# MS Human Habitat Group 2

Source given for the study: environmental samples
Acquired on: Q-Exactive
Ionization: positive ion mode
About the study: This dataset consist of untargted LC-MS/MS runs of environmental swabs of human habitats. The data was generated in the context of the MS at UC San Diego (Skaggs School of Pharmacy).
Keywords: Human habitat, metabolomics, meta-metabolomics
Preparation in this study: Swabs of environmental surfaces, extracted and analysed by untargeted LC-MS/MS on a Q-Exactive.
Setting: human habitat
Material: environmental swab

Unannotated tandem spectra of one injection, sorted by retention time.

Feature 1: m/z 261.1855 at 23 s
110.062[44]
116.054[95]
149.025[502]
205.124[73]
261.189[999]

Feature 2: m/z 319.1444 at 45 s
86.097[52]
139.073[33]
203.023[27]
259.115[999]
260.119[137]
261.130[28]
303.141[77]

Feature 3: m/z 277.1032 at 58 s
85.030[47]
87.045[102]
107.087[43]
114.104[117]
147.044[411]
149.023[199]
153.092[42]
171.087[45]
187.098[47]
203.025[118]
221.036[38]
236.152[47]
259.115[999]
260.117[189]

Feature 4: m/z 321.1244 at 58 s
86.061[60]
127.074[62]
139.074[115]
160.077[63]
177.055[151]
206.095[37]
207.056[81]
233.074[110]
251.084[71]
277.096[382]
280.180[125]
303.108[43]
303.141[999]
304.146[129]

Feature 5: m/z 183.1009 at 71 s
93.070[284]
95.086[270]
97.065[308]
99.044[427]
113.964[513]
123.081[635]
125.060[999]
128.107[255]
131.974[228]
137.096[420]
153.055[798]
154.062[226]
165.091[621]
183.100[782]

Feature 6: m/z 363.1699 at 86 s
167.070[103]
181.049[21]
203.053[25]
303.141[999]
304.145[174]
305.156[83]

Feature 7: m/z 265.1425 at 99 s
93.070[660]
95.050[703]
99.044[812]
109.065[656]
119.086[667]
135.080[937]
139.039[866]
145.101[697]
161.096[736]
175.075[999]
185.083[766]
187.112[877]
203.107[809]
247.133[701]

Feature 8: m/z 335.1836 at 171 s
85.065[36]
91.055[74]
95.049[44]
95.086[41]
99.044[49]
109.065[41]
123.080[45]
125.096[35]
135.080[35]
191.109[39]
207.138[43]
251.126[58]
283.153[39]
335.182[999]

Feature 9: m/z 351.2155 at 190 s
93.070[53]
95.086[49]
99.044[87]
107.086[63]
109.065[67]
123.081[61]
125.096[76]
135.080[53]
153.091[53]
189.114[53]
227.127[54]
293.172[72]
333.210[66]
351.220[999]

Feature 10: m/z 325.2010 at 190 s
81.070[368]
95.050[461]
95.086[432]
99.044[772]
107.086[520]
109.065[486]
119.086[373]
123.081[477]
125.096[557]
135.080[399]
137.060[722]
163.075[522]
251.162[693]
325.204[999]

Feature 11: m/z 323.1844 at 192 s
95.050[97]
95.086[77]
97.065[79]
99.044[168]
107.086[96]
109.065[105]
123.081[116]
125.096[88]
135.080[86]
149.096[79]
163.112[79]
181.049[117]
205.102[153]
323.182[999]

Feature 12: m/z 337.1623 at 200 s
81.070[67]
91.055[57]
93.070[60]
95.086[89]
99.044[69]
107.049[113]
107.086[71]
109.065[84]
109.101[69]
123.081[63]
125.096[61]
133.101[58]
279.156[59]
337.166[999]

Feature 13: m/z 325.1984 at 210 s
81.070[480]
83.050[433]
86.097[453]
91.055[539]
93.070[549]
95.050[435]
95.086[799]
97.065[431]
99.044[586]
107.086[555]
109.065[465]
123.081[580]
163.112[579]
325.203[999]

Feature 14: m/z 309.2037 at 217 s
93.070[490]
95.086[513]
99.044[999]
105.070[485]
107.086[608]
109.065[562]
121.101[488]
123.081[738]
125.096[557]
127.112[472]
128.107[508]
137.060[634]
151.075[589]
291.200[665]

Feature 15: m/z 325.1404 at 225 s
81.070[592]
93.070[538]
95.086[627]
99.045[686]
107.049[999]
107.086[735]
109.065[495]
125.096[573]
133.065[921]
137.060[570]
147.080[512]
153.055[578]
177.055[722]
178.062[612]

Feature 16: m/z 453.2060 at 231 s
81.071[36]
89.060[55]
93.071[44]
95.049[38]
95.086[38]
97.065[36]
99.044[42]
107.086[46]
109.065[42]
111.081[41]
123.081[41]
125.096[58]
209.079[73]
453.208[999]

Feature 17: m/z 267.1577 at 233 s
81.070[135]
85.065[85]
93.070[99]
95.086[119]
99.044[115]
107.086[126]
109.065[96]
121.101[112]
123.081[97]
125.060[99]
133.101[92]
209.117[136]
249.148[127]
267.156[999]

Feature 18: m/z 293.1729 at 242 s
93.070[854]
95.086[999]
99.044[776]
99.081[732]
105.070[599]
107.086[882]
109.101[599]
119.086[667]
123.080[884]
127.112[668]
133.101[715]
147.117[714]
149.096[683]
151.112[630]

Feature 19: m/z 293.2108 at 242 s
81.070[663]
93.070[818]
95.086[846]
99.044[759]
99.081[654]
107.086[999]
109.065[619]
109.101[634]
119.086[652]
121.101[716]
123.081[758]
133.101[677]
135.082[596]
149.096[800]

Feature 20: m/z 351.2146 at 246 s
81.070[58]
83.086[51]
89.060[81]
93.070[53]
95.086[59]
99.044[53]
107.086[56]
109.101[47]
123.081[53]
125.096[44]
133.086[43]
149.098[45]
304.226[59]
351.214[999]

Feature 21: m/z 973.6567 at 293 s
268.263[999]
269.266[182]
371.326[121]
372.330[28]

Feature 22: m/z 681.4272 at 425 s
117.091[47]
279.060[93]
281.208[61]
299.219[74]
323.086[177]
325.235[55]
343.245[375]
344.249[70]
367.114[64]
387.271[337]
388.275[81]
431.298[189]
475.324[61]
681.431[999]
